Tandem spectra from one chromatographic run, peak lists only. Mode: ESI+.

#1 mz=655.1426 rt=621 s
117.0948(714)  175.1362(625)  389.2516(741)  395.2528(503)  419.2615(628)  438.2888(520)  447.2935(1000)  453.2950(573)  477.3036(545)  505.3343(714)  563.3755(703)  593.3870(586)  621.4169(700)  651.4271(633)

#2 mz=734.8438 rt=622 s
99.0851(464)  117.0949(1000)  133.0900(442)  157.1257(574)  175.1359(897)  233.1767(486)  447.2910(556)  505.3346(512)  563.3760(475)  621.4169(497)  679.4603(486)  731.1534(553)  731.4863(666)  731.8220(414)

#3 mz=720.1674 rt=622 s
99.0849(344)  117.0952(1000)  157.1253(435)  175.1359(692)  233.1775(385)  389.2505(351)  447.2941(341)  505.3334(357)  563.3757(360)  679.4584(350)  695.4557(338)  716.8129(744)  717.1475(662)  717.4826(467)

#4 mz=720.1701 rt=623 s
99.0855(511)  115.0798(433)  117.0954(1000)  157.1253(441)  175.1367(747)  233.1780(423)  447.2938(466)  505.3336(491)  563.3767(452)  621.4200(375)  679.4624(443)  716.4762(426)  716.8130(559)  717.1501(631)

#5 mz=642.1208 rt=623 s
117.0948(778)  175.1367(575)  375.2371(492)  389.2534(745)  431.2812(499)  433.2776(667)  447.2942(1000)  491.3214(678)  505.3346(806)  563.3779(780)  607.4052(552)  621.4169(689)  638.9243(457)  639.1016(462)

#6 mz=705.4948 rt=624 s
99.0850(338)  115.0796(323)  117.0953(824)  157.1262(319)  175.1366(645)  233.1767(322)  447.2941(364)  477.3063(309)  505.3358(430)  563.3769(297)  593.3891(315)  702.1422(790)  702.4760(1000)  702.8108(582)

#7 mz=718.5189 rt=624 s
117.0953(865)  133.0903(418)  175.1361(721)  389.2522(420)  447.2938(667)  461.2931(450)  490.3136(438)  505.3353(539)  563.3781(507)  621.4182(516)  679.4604(459)  716.1442(925)  716.4785(982)  716.8140(1000)

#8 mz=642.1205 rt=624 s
117.0955(849)  175.1369(594)  375.2386(581)  389.2534(904)  431.2824(512)  433.2793(847)  447.2950(1000)  489.3230(457)  491.3194(693)  505.3376(872)  549.3637(646)  563.3769(783)  607.4031(706)  621.4191(852)

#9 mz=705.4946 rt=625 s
115.0796(417)  117.0948(1000)  157.1259(480)  175.1366(763)  233.1774(488)  447.2941(501)  505.3345(489)  563.3778(481)  621.4199(460)  679.4600(536)  681.4395(402)  702.1389(628)  702.4741(841)  702.8099(427)

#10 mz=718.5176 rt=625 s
117.0954(641)  157.1254(319)  175.1365(511)  389.2522(438)  447.2949(531)  461.2929(361)  505.3360(471)  519.3359(320)  563.3787(394)  621.4205(401)  679.4615(436)  716.1444(899)  716.4780(1000)  716.8129(865)

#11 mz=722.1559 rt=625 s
117.0954(82)  175.1371(65)  389.2532(76)  409.2700(56)  432.2730(59)  447.2934(105)  461.2935(80)  490.3124(68)  505.3348(91)  519.3337(59)  563.3769(67)  621.4186(74)  679.4618(81)  722.1570(1000)

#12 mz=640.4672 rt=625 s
117.0951(808)  375.2385(624)  389.2527(892)  402.2617(637)  431.2823(647)  433.2791(832)  447.2945(1000)  460.3027(631)  491.3203(693)  505.3360(883)  549.3635(579)  563.3787(826)  607.4049(708)  621.4192(906)

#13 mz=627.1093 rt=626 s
117.0953(537)  331.2119(314)  380.2485(406)  389.2517(787)  409.2692(409)  438.2897(485)  447.2923(1000)  467.3093(437)  505.3351(745)  563.3788(677)  621.4179(721)  624.0914(569)  624.4257(500)  624.7565(330)

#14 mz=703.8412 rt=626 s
117.0952(1000)  175.1363(732)  389.2533(516)  439.2796(492)  447.2939(704)  468.3012(512)  497.3220(458)  505.3363(584)  563.3770(549)  621.4163(588)  679.4620(606)  701.4644(835)  701.8004(861)  702.1365(832)

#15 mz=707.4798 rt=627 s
117.0950(79)  175.1356(54)  389.2529(73)  410.2595(57)  439.2804(73)  447.2938(94)  468.3007(65)  497.3204(55)  505.3356(78)  526.3417(56)  563.3771(75)  621.4172(70)  679.4622(63)  707.4794(1000)

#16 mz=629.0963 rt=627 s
117.0949(50)  175.1357(42)  380.2487(54)  389.2514(91)  409.2684(63)  438.2900(79)  447.2945(119)  467.3099(56)  496.3310(46)  505.3361(95)  563.3771(88)  621.4189(92)  622.4223(36)  629.0956(1000)

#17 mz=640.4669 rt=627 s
117.0949(734)  375.2367(521)  389.2529(783)  402.2611(542)  431.2815(578)  433.2786(760)  447.2941(1000)  460.3036(545)  491.3188(707)  505.3357(907)  549.3616(562)  563.3776(757)  607.4016(584)  621.4180(760)

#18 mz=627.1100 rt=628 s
117.0951(536)  175.1366(345)  313.2018(305)  380.2500(422)  389.2534(746)  409.2697(471)  438.2900(463)  447.2943(1000)  467.3104(455)  496.3322(356)  505.3360(879)  563.3782(823)  621.4190(877)  622.4213(292)

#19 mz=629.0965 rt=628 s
117.0956(53)  175.1368(34)  313.2010(37)  380.2487(44)  389.2532(82)  409.2684(57)  438.2906(65)  447.2940(107)  467.3120(53)  496.3320(48)  505.3364(96)  563.3775(79)  621.4183(90)  629.0970(1000)

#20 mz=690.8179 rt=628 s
117.0953(1000)  157.1258(621)  175.1370(931)  389.2531(792)  405.2470(590)  447.2932(961)  463.2890(579)  475.3090(537)  505.3342(954)  563.3784(756)  621.4199(865)  637.4139(631)  679.4606(808)  687.8000(554)

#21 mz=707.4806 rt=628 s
117.0956(87)  380.2490(58)  389.2524(73)  410.2604(69)  439.2805(72)  447.2942(97)  468.3012(74)  497.3235(58)  505.3353(81)  563.3777(70)  621.4196(84)  679.4608(80)  681.4417(58)  707.4808(1000)

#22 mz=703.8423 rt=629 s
117.0955(839)  175.1369(640)  389.2528(560)  439.2813(557)  447.2946(807)  468.3015(496)  497.3226(516)  505.3363(611)  563.3787(649)  621.4189(666)  679.4611(660)  701.4675(813)  701.8021(1000)  702.1382(754)

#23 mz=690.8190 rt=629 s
117.0953(968)  175.1365(765)  389.2528(713)  405.2476(586)  446.2879(607)  447.2943(1000)  463.2890(574)  504.3294(500)  505.3356(806)  563.3774(763)  579.3723(517)  621.4208(774)  637.4149(591)  679.4613(760)

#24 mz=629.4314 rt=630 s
117.0953(62)  313.2018(52)  331.2118(51)  380.2488(73)  389.2531(122)  409.2686(100)  438.2916(96)  447.2947(165)  467.3104(80)  496.3312(64)  505.3354(135)  563.3777(122)  621.4198(131)  629.4312(1000)

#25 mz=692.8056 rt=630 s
117.0953(84)  175.1375(60)  389.2531(81)  417.2665(71)  438.2886(62)  446.2874(76)  447.2946(100)  475.3088(79)  504.3300(63)  505.3361(87)  563.3760(82)  621.4184(75)  679.4614(91)  692.8058(1000)

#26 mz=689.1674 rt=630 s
117.0951(867)  175.1367(806)  389.2525(716)  405.2471(558)  409.2683(542)  417.2673(534)  446.2877(622)  447.2927(1000)  463.2904(566)  505.3358(869)  563.3784(795)  621.4190(749)  637.4148(553)  679.4636(774)

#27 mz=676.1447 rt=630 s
117.0960(943)  175.1371(633)  389.2531(625)  419.2647(735)  424.2773(591)  447.2944(1000)  477.3057(635)  505.3354(828)  535.3483(633)  563.3776(708)  621.4190(799)  651.4285(709)  673.1251(804)  673.4568(585)

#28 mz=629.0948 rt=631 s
117.0950(48)  175.1358(38)  313.2001(34)  380.2474(45)  389.2516(91)  409.2679(63)  438.2892(61)  447.2931(106)  467.3098(54)  496.3310(42)  505.3350(96)  563.3759(80)  621.4174(94)  629.0951(1000)

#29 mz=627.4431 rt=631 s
117.0949(438)  175.1360(348)  313.1996(281)  380.2478(352)  389.2518(765)  409.2678(418)  438.2888(469)  447.2937(1000)  467.3095(468)  496.3295(342)  505.3352(805)  563.3759(693)  621.4188(799)  622.4217(321)

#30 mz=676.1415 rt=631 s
117.0949(891)  175.1363(917)  389.2521(700)  409.2682(566)  419.2625(651)  424.2739(580)  438.2879(569)  447.2935(1000)  477.3041(641)  505.3347(911)  563.3767(783)  593.3860(687)  621.4183(752)  651.4280(713)

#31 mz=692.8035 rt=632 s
117.0950(76)  388.2458(64)  389.2517(72)  409.2672(61)  417.2658(78)  446.2859(80)  447.2922(111)  475.3070(82)  504.3274(62)  505.3344(92)  563.3750(75)  621.4166(78)  679.4562(75)  692.8037(1000)

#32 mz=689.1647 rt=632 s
117.0946(1000)  175.1361(795)  389.2516(818)  438.2903(576)  446.2855(608)  447.2920(971)  463.2874(555)  475.3084(549)  505.3347(906)  563.3754(792)  621.4177(916)  679.4598(866)  687.1254(725)  687.4596(658)

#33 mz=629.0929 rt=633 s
117.0947(42)  313.2000(32)  380.2458(44)  389.2507(86)  409.2671(59)  438.2879(60)  447.2918(106)  467.3087(56)  496.3290(39)  505.3327(93)  563.3749(82)  621.4163(93)  622.4191(32)  629.0935(1000)

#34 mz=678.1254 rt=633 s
117.0947(80)  389.2510(83)  395.2509(75)  409.2666(66)  419.2620(77)  424.2720(83)  447.2919(103)  453.2932(91)  482.3138(76)  505.3336(93)  563.3748(70)  621.4144(84)  651.4254(75)  678.1263(1000)

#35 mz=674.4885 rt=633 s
117.0948(863)  175.1362(690)  389.2503(783)  409.2671(601)  419.2606(726)  424.2729(690)  447.2922(1000)  453.2928(777)  477.3022(681)  505.3327(850)  563.3729(757)  593.3847(652)  621.4165(855)  651.4272(740)

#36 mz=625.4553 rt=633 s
117.0945(435)  175.1353(276)  313.2007(296)  380.2450(352)  389.2504(726)  409.2670(447)  438.2875(488)  447.2920(1000)  467.3085(461)  496.3290(349)  505.3328(805)  563.3746(733)  621.4152(757)  622.4210(265)

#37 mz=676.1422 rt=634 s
117.0951(966)  175.1363(661)  389.2520(849)  419.2625(828)  424.2740(607)  447.2937(1000)  477.3049(710)  482.3159(637)  505.3351(907)  535.3455(595)  563.3772(838)  593.3890(673)  621.4182(928)  651.4292(814)

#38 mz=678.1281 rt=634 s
117.0951(72)  389.2522(75)  395.2534(61)  419.2624(65)  424.2747(71)  447.2938(98)  453.2948(77)  482.3153(68)  505.3345(77)  511.3370(60)  563.3768(71)  621.4182(73)  651.4286(63)  678.1285(1000)

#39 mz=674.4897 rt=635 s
117.0949(902)  175.1364(589)  389.2530(700)  419.2636(713)  424.2749(761)  447.2936(1000)  453.2948(725)  477.3044(690)  482.3145(704)  505.3348(797)  563.3753(731)  593.3876(603)  621.4178(825)  651.4279(750)

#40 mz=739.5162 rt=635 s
115.0793(393)  117.0946(1000)  157.1252(505)  175.1361(847)  233.1763(460)  447.2933(417)  505.3358(466)  563.3785(398)  679.4629(445)  735.8253(618)  736.1600(737)  736.4948(739)  736.8324(382)  737.5035(532)

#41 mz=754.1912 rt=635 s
99.0851(441)  117.0950(1000)  157.1259(370)  175.1363(678)  233.1781(365)  389.2526(460)  447.2929(472)  505.3344(476)  563.3775(431)  621.4182(503)  679.4622(405)  737.5042(455)  750.5007(424)  750.8336(535)

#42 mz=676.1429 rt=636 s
117.0951(979)  175.1357(731)  389.2527(688)  419.2637(739)  447.2947(1000)  453.2968(582)  477.3046(619)  482.3175(534)  505.3333(835)  535.3445(533)  563.3770(870)  593.3876(590)  621.4193(812)  651.4301(715)

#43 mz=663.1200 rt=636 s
117.0956(60)  175.1367(45)  389.2525(52)  402.2621(52)  431.2829(48)  433.2776(59)  447.2937(64)  489.3236(46)  491.3209(47)  505.3359(69)  563.3779(52)  607.4042(51)  621.4183(61)  663.1193(1000)

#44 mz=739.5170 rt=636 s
117.0950(1000)  157.1258(496)  175.1364(668)  389.2529(352)  432.2717(340)  447.2950(492)  505.3354(420)  563.3787(351)  621.4181(438)  679.4612(449)  735.8232(507)  736.1603(587)  736.4960(529)  737.5018(561)

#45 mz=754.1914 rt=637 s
117.0949(1000)  157.1259(442)  175.1371(636)  233.1775(412)  389.2528(568)  409.2694(400)  447.2957(615)  505.3354(544)  563.3769(484)  621.4176(470)  679.4608(594)  737.5027(507)  750.5027(429)  750.8369(452)

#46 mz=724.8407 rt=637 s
99.0850(413)  117.0955(1000)  157.1254(429)  175.1372(646)  233.1774(474)  447.2946(486)  505.3358(464)  563.3757(414)  621.4174(435)  679.4589(413)  709.4732(402)  721.4861(789)  721.8201(951)  722.1543(567)

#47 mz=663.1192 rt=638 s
117.0949(58)  389.2526(56)  431.2799(52)  433.2791(60)  447.2941(70)  460.3036(49)  489.3238(49)  491.3204(49)  505.3356(61)  549.3616(50)  563.3775(52)  607.4034(46)  621.4193(57)  663.1195(1000)

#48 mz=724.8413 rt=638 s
99.0851(411)  117.0952(1000)  157.1258(440)  175.1357(692)  233.1783(451)  389.2525(374)  447.2957(434)  505.3379(434)  563.3774(428)  621.4188(396)  679.4612(429)  681.4449(377)  721.4849(604)  721.8221(535)

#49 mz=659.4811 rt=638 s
117.0949(778)  175.1362(592)  389.2519(798)  402.2614(631)  431.2815(640)  433.2784(751)  447.2940(1000)  489.3229(587)  491.3193(650)  505.3356(861)  549.3613(595)  563.3779(736)  607.4039(652)  621.4178(745)

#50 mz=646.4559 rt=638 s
117.0953(593)  175.1365(596)  380.2486(460)  389.2538(862)  409.2687(615)  438.2893(625)  447.2942(987)  467.3080(451)  505.3361(1000)  563.3762(924)  621.4193(844)  643.4379(896)  643.7722(915)  644.1083(623)

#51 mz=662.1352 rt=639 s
117.0946(737)  375.2366(545)  389.2517(755)  431.2813(562)  433.2781(834)  447.2942(1000)  460.3018(571)  489.3224(566)  491.3195(669)  505.3353(851)  549.3608(593)  563.3769(749)  607.4020(585)  621.4189(833)

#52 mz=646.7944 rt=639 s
117.0955(583)  175.1374(408)  380.2478(366)  389.2539(743)  409.2710(528)  438.2925(583)  447.2960(908)  467.3117(515)  496.3330(430)  505.3374(1000)  563.3786(820)  621.4205(897)  643.7729(394)  644.1094(321)

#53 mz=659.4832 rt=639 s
117.0958(696)  375.2393(624)  389.2538(797)  402.2633(601)  409.2712(583)  431.2825(590)  433.2803(771)  447.2956(1000)  491.3216(700)  505.3364(919)  549.3636(578)  563.3809(694)  607.4048(636)  621.4219(833)

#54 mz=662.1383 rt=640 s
117.0955(801)  175.1367(525)  375.2380(543)  389.2541(698)  431.2825(618)  433.2796(711)  447.2953(1000)  460.3044(559)  491.3206(673)  505.3373(861)  549.3627(561)  563.3797(676)  607.4050(662)  621.4211(780)

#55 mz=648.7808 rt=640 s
117.0956(73)  380.2487(94)  389.2529(150)  409.2703(127)  438.2915(128)  438.7929(64)  447.2946(169)  467.3123(130)  467.8157(66)  496.3311(87)  505.3361(133)  563.3785(123)  621.4208(154)  648.7804(1000)

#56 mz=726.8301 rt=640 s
117.0955(79)  175.1366(54)  389.2549(64)  438.2890(51)  439.2820(73)  447.2957(87)  468.3024(71)  497.3233(58)  505.3343(64)  526.3446(61)  563.3779(60)  621.4189(60)  679.4619(63)  726.8300(1000)

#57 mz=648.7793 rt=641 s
117.0955(86)  380.2494(103)  389.2528(144)  409.2688(112)  438.2908(149)  447.2958(184)  467.3113(119)  496.3319(94)  505.3377(146)  525.3526(65)  563.3782(135)  621.4196(159)  622.4249(63)  648.7798(1000)

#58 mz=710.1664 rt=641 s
117.0953(1000)  157.1258(501)  175.1367(845)  389.2528(493)  405.2484(463)  417.2676(564)  446.2885(465)  447.2952(753)  505.3354(767)  563.3773(647)  621.4192(791)  679.4631(590)  695.4578(570)  707.1495(478)

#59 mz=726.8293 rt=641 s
117.0958(85)  410.2609(80)  438.2901(73)  439.2812(69)  447.2957(88)  467.3105(59)  468.3018(85)  497.3243(68)  505.3367(67)  526.3450(70)  563.3792(60)  621.4204(69)  679.4612(78)  726.8302(1000)

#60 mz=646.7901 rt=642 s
117.0948(457)  175.1359(345)  380.2476(397)  389.2520(759)  409.2685(499)  438.2887(499)  447.2929(1000)  448.2963(270)  467.3092(499)  496.3303(353)  505.3345(860)  563.3751(760)  621.4171(840)  622.4215(302)

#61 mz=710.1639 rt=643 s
117.0946(949)  157.1251(607)  175.1362(824)  389.2514(643)  417.2655(555)  447.2930(1000)  463.2874(589)  475.3050(553)  505.3356(870)  563.3763(755)  621.4180(787)  637.4118(563)  679.4582(809)  695.4534(646)

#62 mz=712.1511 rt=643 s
117.0951(82)  389.2516(72)  417.2669(63)  438.2908(60)  446.2856(71)  447.2920(90)  475.3067(71)  504.3278(72)  505.3332(78)  533.3472(59)  563.3764(65)  621.4170(78)  679.4586(73)  712.1510(1000)

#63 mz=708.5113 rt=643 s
117.0947(1000)  175.1362(755)  389.2520(561)  417.2647(587)  438.2865(543)  446.2857(584)  447.2925(882)  475.3059(703)  504.3293(642)  505.3342(723)  563.3760(612)  621.4182(689)  679.4589(702)  695.4542(606)

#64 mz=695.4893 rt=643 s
117.0950(1000)  175.1364(821)  389.2529(771)  419.2613(845)  424.2736(609)  447.2924(843)  477.3026(774)  482.3150(630)  505.3359(866)  563.3746(723)  621.4166(753)  651.4296(675)  679.4608(873)  692.4719(724)

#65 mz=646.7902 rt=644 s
117.0949(480)  175.1358(303)  380.2477(377)  389.2514(750)  409.2680(514)  438.2881(510)  438.7896(299)  447.2932(1000)  467.3095(495)  496.3312(377)  505.3344(791)  563.3764(792)  621.4170(865)  622.4219(291)

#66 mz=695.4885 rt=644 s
117.0950(994)  175.1364(677)  389.2520(685)  419.2631(670)  438.2892(575)  447.2932(1000)  453.2960(616)  477.3036(701)  482.3148(602)  505.3353(952)  563.3762(808)  621.4180(740)  651.4270(755)  679.4593(871)

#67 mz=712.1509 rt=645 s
117.0953(69)  389.2519(73)  409.2690(67)  417.2658(78)  438.2885(64)  446.2865(75)  447.2920(88)  475.3065(64)  504.3276(66)  505.3335(82)  563.3752(66)  621.4186(80)  679.4585(75)  712.1510(1000)

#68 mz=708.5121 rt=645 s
117.0951(921)  175.1356(792)  389.2513(851)  417.2653(653)  446.2877(727)  447.2916(1000)  475.3065(728)  504.3275(628)  505.3349(903)  563.3759(727)  621.4176(799)  679.4598(842)  695.4540(817)  706.4730(810)

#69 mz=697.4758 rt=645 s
117.0950(70)  389.2517(86)  409.2685(73)  419.2628(72)  424.2731(90)  438.2880(69)  447.2942(90)  453.2946(95)  482.3146(75)  505.3333(79)  621.4174(81)  651.4251(69)  679.4598(90)  697.4761(1000)

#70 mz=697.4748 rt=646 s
117.0948(84)  389.2510(75)  409.2677(73)  424.2741(87)  438.2892(65)  447.2928(96)  453.2922(82)  467.3080(68)  482.3134(75)  505.3336(83)  563.3746(74)  621.4165(83)  679.4596(86)  697.4744(1000)

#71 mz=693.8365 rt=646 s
117.0947(1000)  175.1364(968)  389.2519(816)  409.2683(770)  419.2609(844)  424.2723(828)  438.2888(803)  447.2911(965)  482.3152(780)  505.3334(898)  563.3756(827)  621.4177(815)  651.4268(751)  679.4597(960)

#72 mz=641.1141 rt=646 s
117.0950(669)  175.1361(533)  233.1763(272)  313.2002(272)  380.2473(310)  389.2506(805)  409.2680(460)  438.2881(408)  447.2932(1000)  467.3100(425)  496.3318(342)  505.3340(836)  563.3753(652)  621.4166(681)

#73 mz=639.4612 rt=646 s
115.0791(268)  117.0955(687)  175.1360(505)  233.1771(297)  380.2478(329)  389.2508(785)  409.2685(450)  438.2906(525)  447.2930(1000)  467.3103(532)  496.3332(339)  505.3322(803)  563.3766(597)  621.4153(490)

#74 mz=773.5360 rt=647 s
99.0837(394)  117.0951(1000)  157.1254(448)  175.1360(714)  233.1781(500)  438.2883(311)  447.2900(336)  505.3343(396)  679.4573(373)  737.4995(390)  769.4901(324)  769.8448(424)  770.1789(468)  770.5162(390)

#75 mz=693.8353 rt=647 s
117.0948(1000)  175.1357(640)  389.2502(631)  419.2613(668)  424.2726(789)  438.2874(606)  447.2921(863)  453.2930(710)  482.3141(607)  505.3327(768)  563.3751(687)  621.4151(855)  651.4262(653)  679.4567(770)

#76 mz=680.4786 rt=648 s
117.0946(614)  175.1360(618)  431.2802(535)  433.2763(509)  447.2921(715)  505.3338(592)  563.3723(544)  621.4166(600)  665.4397(520)  677.4562(1000)  677.7058(583)  677.7922(578)  678.4541(581)  678.6946(542)

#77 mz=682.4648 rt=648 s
117.0949(61)  389.2522(63)  431.2807(70)  433.2766(54)  447.2898(75)  460.3007(53)  491.3172(50)  505.3324(68)  563.3727(62)  607.4016(53)  621.4167(64)  665.4423(60)  679.4571(71)  682.4638(1000)

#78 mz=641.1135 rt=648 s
117.0945(785)  175.1356(448)  233.1763(276)  313.1993(266)  380.2451(348)  389.2509(640)  409.2685(399)  438.2871(501)  447.2918(1000)  467.3104(364)  496.3285(319)  505.3324(913)  563.3748(792)  621.4145(790)

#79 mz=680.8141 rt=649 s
117.0947(962)  175.1365(658)  389.2526(696)  431.2815(648)  433.2773(674)  447.2933(1000)  491.3195(815)  505.3340(871)  549.3607(656)  563.3786(849)  607.4023(648)  621.4185(751)  665.4449(857)  677.4548(645)

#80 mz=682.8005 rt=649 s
389.2521(88)  402.2619(84)  409.2690(80)  431.2796(91)  433.2784(90)  447.2924(114)  460.3024(81)  489.3240(91)  505.3338(95)  563.3770(75)  621.4174(90)  665.4442(79)  679.4600(91)  682.8002(1000)

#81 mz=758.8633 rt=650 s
99.0851(768)  117.0947(1000)  157.1261(743)  175.1362(991)  233.1778(644)  438.2907(526)  447.2946(583)  505.3356(575)  519.3350(524)  679.4596(543)  737.5040(555)  755.1719(674)  755.5065(835)  755.8431(692)

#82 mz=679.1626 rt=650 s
117.0952(789)  389.2515(751)  409.2690(639)  431.2822(771)  433.2775(768)  438.2883(750)  447.2930(1000)  467.3092(626)  491.3186(673)  505.3357(859)  563.3743(700)  621.4175(847)  665.4461(751)  677.4559(788)

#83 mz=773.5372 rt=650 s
99.0852(374)  117.0958(1000)  175.1360(662)  233.1764(399)  389.2530(383)  447.2931(383)  454.2841(373)  505.3346(464)  512.3260(351)  563.3761(416)  621.4193(411)  679.4595(487)  711.4532(361)  737.5005(452)

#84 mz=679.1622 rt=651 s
117.0952(970)  389.2522(802)  431.2812(916)  433.2781(811)  438.2896(812)  447.2934(1000)  460.3024(860)  489.3239(764)  491.3211(739)  505.3354(897)  563.3764(854)  607.4034(790)  621.4185(862)  665.4457(896)

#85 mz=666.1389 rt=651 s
117.0951(344)  380.2483(263)  389.2521(397)  409.2689(327)  438.2893(372)  447.2937(561)  467.3101(279)  496.3310(255)  505.3351(568)  563.3756(474)  621.4196(473)  662.7847(591)  663.1190(1000)  663.4561(551)

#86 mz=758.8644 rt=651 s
117.0952(1000)  157.1262(582)  175.1366(919)  447.2940(696)  461.2914(574)  490.3121(511)  505.3348(550)  519.3334(518)  563.3778(504)  621.4184(574)  667.4244(511)  679.4590(587)  737.5021(537)  755.1710(517)

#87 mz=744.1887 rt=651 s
99.0851(439)  117.0953(1000)  157.1260(539)  175.1365(875)  447.2949(473)  497.3232(489)  505.3333(508)  563.3766(431)  621.4186(456)  679.4592(539)  737.5013(475)  740.4944(489)  740.8332(626)  741.1656(550)

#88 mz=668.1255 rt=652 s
117.0952(110)  380.2483(126)  389.2521(151)  409.2704(161)  438.2896(150)  447.2937(198)  467.3101(125)  496.3302(114)  505.3351(168)  525.3524(93)  563.3782(163)  621.4181(174)  648.4445(84)  668.1259(1000)

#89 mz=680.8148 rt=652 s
117.0954(907)  175.1365(658)  389.2525(766)  431.2821(563)  433.2791(906)  438.2892(605)  447.2946(1000)  491.3209(711)  505.3346(877)  549.3615(647)  563.3776(812)  607.4031(628)  621.4190(841)  665.4461(756)

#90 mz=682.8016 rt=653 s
389.2521(68)  402.2613(66)  431.2813(84)  433.2783(73)  438.2916(66)  447.2943(92)  460.3035(83)  489.3223(77)  505.3353(82)  563.3762(69)  621.4177(77)  665.4458(73)  679.4598(85)  682.8013(1000)

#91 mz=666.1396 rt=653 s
117.0952(523)  175.1366(468)  380.2499(386)  389.2525(693)  409.2698(487)  438.2899(633)  447.2945(1000)  467.3098(489)  496.3317(446)  505.3367(888)  525.3539(335)  563.3772(817)  621.4196(819)  663.1199(395)

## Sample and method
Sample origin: Mus musculus
MS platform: impact
Material: feces
Health: healthy
Latitude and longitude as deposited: 32.84 N, 117.26 W
Infection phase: post
Method: LC-MS C18 positive ESI, maXis Impact
Treatment: uninfected control
Extract: 50% methanol
Time: day 17 post-infection
